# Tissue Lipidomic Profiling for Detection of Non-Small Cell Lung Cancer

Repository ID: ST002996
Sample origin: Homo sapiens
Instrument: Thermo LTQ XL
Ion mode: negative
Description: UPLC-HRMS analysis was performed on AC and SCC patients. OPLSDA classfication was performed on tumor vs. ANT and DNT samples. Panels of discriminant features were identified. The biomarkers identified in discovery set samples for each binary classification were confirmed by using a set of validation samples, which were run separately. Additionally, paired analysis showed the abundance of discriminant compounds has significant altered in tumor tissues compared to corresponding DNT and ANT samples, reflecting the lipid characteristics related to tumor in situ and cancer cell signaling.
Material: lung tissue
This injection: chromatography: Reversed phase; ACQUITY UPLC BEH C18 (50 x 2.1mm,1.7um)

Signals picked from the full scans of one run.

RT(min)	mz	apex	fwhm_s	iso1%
0.13	119.0238	4.5e5	14	-
0.36	119.0238	4.4e5	7	-
0.36	132.0191	3.4e5	14	-
0.38	140.0243	2.3e5	21	-
0.38	117.0195	1.1e5	13	-
0.40	341.1255	4.3e5	4	-
0.40	370.1404	2.4e5	4	-
0.40	405.1085	2.2e5	4	-
0.40	249.0784	1.2e5	5	-
0.40	278.0930	1.1e5	4	-
0.42	174.8283	4.2e5	5	-
0.42	176.8254	1.4e5	6	-
0.44	215.0194	6.2e5	6	-
0.44	191.0192	5.7e5	4	-
0.44	173.0083	3.8e5	9	-
0.44	549.1681	3.6e5	13	-
0.48	271.0050	6.4e5	8	-
0.48	281.0365	6.1e5	9	-
0.48	539.1390	5.6e5	7	38
0.48	380.0834	4.3e5	7	-
0.48	325.0328	4.3e5	10	-
0.48	749.3826	4.0e5	7	-
0.48	112.9812	3.6e5	17	-
0.48	112.9803	3.4e5	13	-
0.48	164.0378	3.4e5	13	-
0.48	139.0059	2.7e5	13	-
0.48	127.0501	2.7e5	13	-
0.48	130.0498	2.5e5	16	-
0.50	142.9975	6.5e5	8	-
0.50	172.9404	6.5e5	7	-
0.50	108.9006	6.4e5	7	-
0.50	218.8737	6.3e5	7	-
0.50	204.0040	6.1e5	8	-
0.50	125.0232	5.7e5	14	-
0.50	131.0451	5.5e5	11	-
0.50	176.0088	5.3e5	8	-
0.50	282.0846	5.0e5	11	-
0.50	390.8808	4.9e5	7	-
0.50	137.0345	4.8e5	9	-
0.50	209.0663	4.6e5	11	-
0.50	287.0022	4.6e5	6	-
0.50	364.8783	4.6e5	7	-
0.50	333.0944	4.6e5	5	-
0.50	208.8448	4.5e5	6	-
0.50	129.0181	4.4e5	6	-
0.50	350.9458	4.4e5	6	-
0.50	161.0445	4.4e5	18	-
0.50	374.9069	4.3e5	8	-
0.50	198.0404	4.1e5	10	-
0.50	119.0337	3.8e5	9	-
0.50	110.8976	3.8e5	5	-
0.50	234.8477	3.6e5	6	-
0.50	427.1230	3.4e5	10	-
0.50	138.0549	3.4e5	13	-
0.50	308.9165	3.4e5	9	-
0.50	196.0610	3.3e5	10	-
0.50	356.1222	3.1e5	5	-
0.50	380.8523	3.1e5	6	-
0.50	347.0603	3.1e5	5	-
0.50	356.8913	3.0e5	6	-
0.50	190.0537	2.9e5	11	-
0.50	466.8113	2.9e5	6	-
0.50	228.0511	2.8e5	9	-
0.50	300.0474	2.8e5	8	-
0.50	382.8497	2.7e5	7	-
0.50	240.0491	2.7e5	10	-
0.50	221.9993	2.7e5	13	-
0.50	196.0221	2.7e5	14	-
0.50	101.0230	2.6e5	13	-
0.50	112.9884	2.5e5	15	-
0.50	134.0460	2.5e5	17	-
0.50	367.1586	2.4e5	11	-
0.50	317.9413	2.3e5	7	-
0.50	205.0170	2.2e5	8	-
0.50	129.0545	2.2e5	20	-
0.50	309.9483	2.2e5	8	-
0.50	431.1413	2.2e5	20	-
0.50	238.0251	1.9e5	8	-
0.50	396.8264	1.9e5	7	-
0.52	183.0656	6.4e5	9	-
0.52	162.9560	6.3e5	6	-
0.52	104.0340	6.3e5	13	-
0.52	240.9286	6.3e5	9	-
0.52	136.0335	5.5e5	11	-
0.52	244.8767	5.3e5	7	-
0.52	200.0607	4.9e5	5	-
0.52	411.1290	4.8e5	9	-
0.52	196.9464	4.4e5	9	-
0.52	376.9485	4.4e5	7	-
0.52	215.0728	4.3e5	6	-
0.52	160.9144	4.0e5	7	-
0.52	188.0605	3.9e5	8	-
0.52	257.0755	3.8e5	8	-
0.52	272.9295	3.8e5	5	-
0.52	118.9295	3.7e5	9	-
0.52	298.9320	3.5e5	7	-
0.52	328.8385	3.5e5	6	-
0.52	197.9391	3.5e5	6	-
0.52	143.0703	3.4e5	10	-
0.52	366.9197	3.4e5	7	-
